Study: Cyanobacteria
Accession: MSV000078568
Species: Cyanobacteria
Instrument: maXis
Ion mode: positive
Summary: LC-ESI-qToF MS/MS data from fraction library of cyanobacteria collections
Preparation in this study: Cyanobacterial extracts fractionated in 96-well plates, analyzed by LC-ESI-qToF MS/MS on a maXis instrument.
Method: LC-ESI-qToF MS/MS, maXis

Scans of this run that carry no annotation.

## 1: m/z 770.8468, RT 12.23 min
147.118 <11>
158.962 <15>
164.089 <8>
226.950 <100>
227.959 <10>
289.100 <8>
345.161 <11>
360.945 <11>
362.928 <14>
402.226 <7>
417.007 <16>
430.912 <22>
473.074 <24>
474.072 <10>
498.898 <34>
499.901 <13>
566.886 <12>
566.900 <10>
567.878 <9>
605.156 <8>
634.876 <25>
702.862 <6>

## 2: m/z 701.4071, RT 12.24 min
147.120 <8>
158.963 <42>
189.163 <7>
226.952 <73>
289.101 <19>
290.100 <9>
294.941 <14>
345.160 <40>
346.172 <6>
361.146 <10>
362.927 <39>
363.928 <8>
401.228 <13>
402.227 <7>
404.147 <8>
430.914 <100>
431.917 <9>
498.899 <26>
566.890 <20>
634.870 <10>
636.894 <6>
701.409 <92>

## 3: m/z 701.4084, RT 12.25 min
158.964 <31>
160.966 <7>
226.953 <63>
227.956 <10>
249.015 <12>
289.071 <6>
289.102 <8>
326.884 <6>
345.161 <22>
361.137 <6>
362.929 <23>
401.221 <11>
406.134 <6>
417.194 <11>
430.912 <46>
448.258 <6>
498.902 <15>
566.893 <9>
634.869 <11>
685.436 <7>
698.626 <7>
701.408 <100>

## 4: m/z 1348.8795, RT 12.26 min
226.952 <5>
685.436 <100>
686.438 <46>
687.443 <17>
1348.879 <12>

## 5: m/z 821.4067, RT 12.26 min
135.089 <5>
146.020 <4>
156.137 <4>
158.963 <6>
161.107 <10>
162.114 <8>
163.124 <7>
174.935 <5>
226.953 <10>
243.944 <5>
349.215 <4>
414.767 <4>
430.908 <5>
488.322 <8>
548.123 <5>
685.432 <100>
686.440 <33>
687.439 <11>
688.955 <4>
753.417 <9>
756.467 <4>

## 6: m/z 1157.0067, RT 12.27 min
158.962 <9>
226.954 <26>
291.363 <5>
294.941 <7>
362.925 <19>
363.943 <5>
430.913 <8>
431.912 <6>
435.677 <6>
447.901 <5>
494.397 <5>
494.565 <100>
495.565 <55>
496.571 <16>
498.905 <13>
499.903 <6>
685.427 <10>
686.439 <5>
745.260 <7>
1025.345 <5>
1086.615 <5>
1157.003 <15>

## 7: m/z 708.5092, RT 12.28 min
226.953 <6>
439.201 <12>
495.264 <44>
496.270 <21>
497.270 <5>
551.328 <27>
552.329 <9>
553.334 <6>
607.383 <17>
608.390 <8>
663.452 <97>
664.452 <41>
665.451 <8>
685.435 <26>
686.433 <11>
704.418 <11>
705.429 <9>
706.432 <4>
708.510 <100>

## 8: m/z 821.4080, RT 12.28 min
156.998 <4>
157.101 <4>
158.963 <10>
161.022 <5>
161.105 <11>
163.130 <4>
164.148 <4>
226.951 <10>
362.922 <9>
480.311 <4>
489.352 <5>
517.972 <4>
685.435 <100>
686.437 <62>
687.446 <12>
770.861 <4>

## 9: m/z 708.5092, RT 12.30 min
158.970 <4>
226.953 <7>
305.083 <5>
346.168 <5>
383.139 <6>
439.201 <31>
440.201 <8>
495.266 <100>
496.269 <34>
497.275 <4>
551.326 <66>
552.329 <22>
553.334 <9>
607.391 <23>
608.396 <10>
663.453 <67>
664.457 <30>
665.454 <5>
687.466 <6>
704.418 <6>
705.428 <4>
708.508 <76>

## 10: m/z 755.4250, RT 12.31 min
685.435 <75>
686.437 <34>
687.442 <12>
710.381 <28>
711.379 <100>
712.382 <59>
713.383 <10>
714.375 <5>
753.429 <8>

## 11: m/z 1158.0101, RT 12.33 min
226.953 <16>
362.929 <7>
365.049 <4>
430.916 <5>
446.898 <4>
492.550 <10>
494.457 <7>
494.564 <100>
495.567 <55>
496.568 <11>
498.901 <12>
570.870 <4>
608.403 <5>
634.883 <4>
686.450 <8>
906.840 <4>
1139.527 <4>
1158.006 <8>

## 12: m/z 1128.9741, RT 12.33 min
158.963 <6>
221.118 <4>
226.951 <20>
293.132 <4>
362.928 <4>
430.913 <4>
447.887 <5>
463.295 <4>
466.533 <100>
466.940 <4>
467.537 <28>
468.543 <7>
625.219 <5>
635.881 <4>
758.318 <4>
838.845 <5>
974.781 <5>
992.296 <4>
1024.943 <5>
1042.792 <5>
1128.980 <7>

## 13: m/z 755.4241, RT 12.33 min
158.964 <6>
216.920 <5>
226.944 <6>
654.314 <6>
685.435 <67>
686.436 <40>
687.437 <15>
694.345 <5>
695.355 <9>
709.381 <7>
710.382 <43>
711.377 <100>
712.380 <65>
713.388 <25>
753.419 <6>
753.494 <5>

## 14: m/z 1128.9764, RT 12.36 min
158.967 <5>
226.954 <19>
363.920 <5>
415.278 <6>
420.878 <6>
420.935 <6>
430.927 <6>
434.419 <7>
459.252 <5>
466.533 <100>
467.533 <30>
468.541 <13>
498.914 <5>
685.421 <9>
697.986 <7>
770.864 <5>
855.823 <6>
923.820 <7>
956.801 <7>
1125.829 <5>
1126.811 <5>
1128.976 <13>

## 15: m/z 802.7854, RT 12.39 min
90.004 <8>
90.976 <8>
136.111 <15>
146.117 <52>
167.143 <9>
226.952 <100>
236.136 <8>
265.962 <8>
294.940 <13>
327.947 <8>
362.924 <19>
363.937 <15>
430.912 <34>
431.914 <9>
498.899 <31>
522.588 <8>
531.472 <9>
552.508 <8>
566.894 <29>
634.870 <15>
796.294 <8>
800.648 <8>

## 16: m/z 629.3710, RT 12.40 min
191.106 <3>
226.951 <16>
227.953 <6>
243.951 <4>
247.832 <4>
283.330 <3>
305.883 <3>
311.309 <4>
325.215 <3>
326.888 <3>
327.223 <3>
341.362 <3>
362.925 <5>
430.916 <10>
462.341 <3>
556.845 <5>
584.903 <3>
625.640 <4>
626.634 <5>
627.547 <5>
627.633 <4>
629.373 <100>

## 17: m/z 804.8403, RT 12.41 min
97.944 <7>
146.118 <100>
147.117 <10>
158.967 <6>
159.970 <7>
226.952 <46>
295.943 <6>
362.927 <22>
363.930 <6>
430.921 <23>
447.906 <6>
498.905 <26>
566.888 <6>
570.857 <6>
596.829 <7>
634.870 <16>
634.922 <8>
660.808 <6>
785.011 <7>
802.635 <8>
802.783 <6>
804.849 <6>

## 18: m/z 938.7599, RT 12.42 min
77.940 <12>
193.048 <9>
226.953 <100>
236.127 <9>
243.152 <10>
251.124 <10>
274.066 <10>
277.171 <9>
285.007 <8>
362.927 <19>
409.116 <8>
429.868 <10>
430.915 <18>
431.904 <8>
498.900 <13>
566.882 <11>
634.877 <22>
702.856 <18>
770.863 <20>
802.783 <9>
814.737 <10>
907.847 <10>

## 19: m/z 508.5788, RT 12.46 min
201.208 <9>
226.946 <23>
240.268 <8>
242.290 <9>
254.283 <7>
256.266 <8>
256.298 <8>
303.129 <11>
306.907 <8>
313.064 <8>
372.168 <11>
372.967 <9>
381.234 <10>
442.312 <8>
463.817 <7>
465.007 <10>
488.481 <8>
498.913 <8>
505.309 <7>
505.492 <7>
506.558 <18>
508.574 <100>

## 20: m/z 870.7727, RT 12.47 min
158.963 <46>
193.029 <9>
214.124 <11>
226.951 <100>
227.146 <9>
288.922 <10>
314.994 <9>
362.925 <29>
396.914 <11>
430.915 <37>
465.224 <11>
492.877 <9>
498.905 <23>
528.933 <10>
560.867 <11>
566.896 <13>
568.899 <9>
634.899 <10>
664.846 <11>
702.873 <13>
867.568 <16>
868.544 <9>

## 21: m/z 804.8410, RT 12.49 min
146.118 <100>
146.164 <8>
147.119 <14>
158.967 <16>
216.071 <8>
222.915 <9>
226.953 <54>
227.952 <14>
243.956 <8>
288.925 <9>
362.925 <19>
410.784 <9>
416.338 <9>
430.909 <8>
498.904 <13>
566.898 <12>
567.884 <8>
600.126 <9>
634.874 <11>
770.851 <13>
801.904 <9>
802.659 <9>
